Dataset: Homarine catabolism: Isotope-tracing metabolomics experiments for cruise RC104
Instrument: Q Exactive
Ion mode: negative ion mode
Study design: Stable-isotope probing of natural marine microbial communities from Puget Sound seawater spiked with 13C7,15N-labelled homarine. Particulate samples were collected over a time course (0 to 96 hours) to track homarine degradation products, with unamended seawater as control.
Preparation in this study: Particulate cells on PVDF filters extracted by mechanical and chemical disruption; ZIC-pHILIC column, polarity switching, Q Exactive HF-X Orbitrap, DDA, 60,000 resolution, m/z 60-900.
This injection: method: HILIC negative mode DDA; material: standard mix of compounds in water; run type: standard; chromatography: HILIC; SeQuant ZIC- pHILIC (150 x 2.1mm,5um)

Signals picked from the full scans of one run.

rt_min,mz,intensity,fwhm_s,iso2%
22.82,61.1149,1.0e5,19,-
22.82,186.0779,9.4e4,9,-
22.84,61.9871,7.7e5,9,-
22.84,212.0938,1.1e5,64,-
22.84,61.0168,9.6e4,8,-
22.86,172.9695,7.4e4,395,-
22.90,61.0169,8.9e4,5,-
22.92,61.0007,1.5e5,23,-
22.92,212.0546,8.1e4,46,-
23.03,134.9808,8.7e4,128,-
23.06,152.9826,1.9e5,395,-
23.12,61.9871,8.7e5,13,-
23.12,61.0005,1.5e5,5,-
23.14,61.0169,9.7e4,8,-
23.16,168.9602,1.1e5,371,-
23.18,120.0192,9.6e4,28,-
23.20,61.9871,7.1e5,5,-
23.23,74.9925,1.3e6,186,-
23.26,107.0238,7.2e5,14,-
23.28,90.9701,1.9e6,830,-
23.34,61.0168,1.1e5,11,-
23.37,61.9870,8.5e5,5,-
23.37,61.0005,2.0e5,11,-
23.43,131.0352,3.2e5,26,-
23.43,135.0189,1.3e5,21,-
23.45,61.9871,7.6e5,5,-
23.45,107.0239,7.3e5,11,-
23.47,61.0007,1.9e5,9,-
23.51,75.0075,3.9e5,26,-
23.53,61.0167,1.5e5,4,-
23.58,164.0457,3.6e5,25,-
23.60,131.0352,3.1e5,5,-
23.63,172.0621,9.6e4,73,-
23.70,106.0160,8.1e4,8,-
23.75,97.0395,8.3e5,24,-
23.77,122.0236,1.1e5,13,-
23.89,106.0159,8.2e4,8,-
23.91,62.9961,2.7e6,79,-
23.91,74.0235,8.0e5,27,-
23.92,61.0008,1.9e5,15,-
23.92,61.0169,1.7e5,6,-
24.00,132.0192,1.5e5,33,-
24.01,61.1148,1.9e5,19,-
24.12,61.0005,2.8e5,24,-
24.19,61.0168,2.2e5,8,-
24.19,117.0293,7.8e4,16,-
24.21,131.0451,7.4e4,23,-
24.23,65.9973,1.3e6,47,-
24.23,72.9919,6.6e5,35,-
24.23,110.0235,4.9e5,45,-
24.23,116.0242,2.7e5,44,-
24.34,94.0286,5.0e5,50,-
24.34,131.0352,3.4e5,19,-
24.34,149.0347,2.6e5,68,-
24.36,69.0082,8.4e5,36,-
24.38,96.0078,1.4e6,34,-
24.38,61.0167,1.6e5,15,-
24.39,100.9980,5.0e5,4,-
24.39,106.0160,9.6e4,29,-
24.41,131.0450,7.2e4,19,-
24.45,117.0293,8.2e4,13,-
24.53,82.0286,1.5e6,84,-
24.53,74.0235,1.2e6,48,-
24.53,65.9973,1.2e6,9,-
24.53,61.1148,1.5e5,10,-
24.54,165.0297,1.1e5,49,-
24.54,117.0293,8.9e4,12,-
24.56,61.0006,2.3e5,5,-
24.57,85.0031,7.4e5,40,-
24.57,100.9980,5.8e5,11,-
24.61,61.0165,1.3e5,9,-
24.69,162.9592,1.5e5,17,-
24.69,228.9316,8.3e4,16,-
24.76,131.0352,3.3e5,12,-
24.76,61.0169,1.9e5,6,-
24.77,61.0176,1.4e5,9,-
24.79,97.0395,1.3e6,62,-
24.97,61.0004,1.9e5,5,-
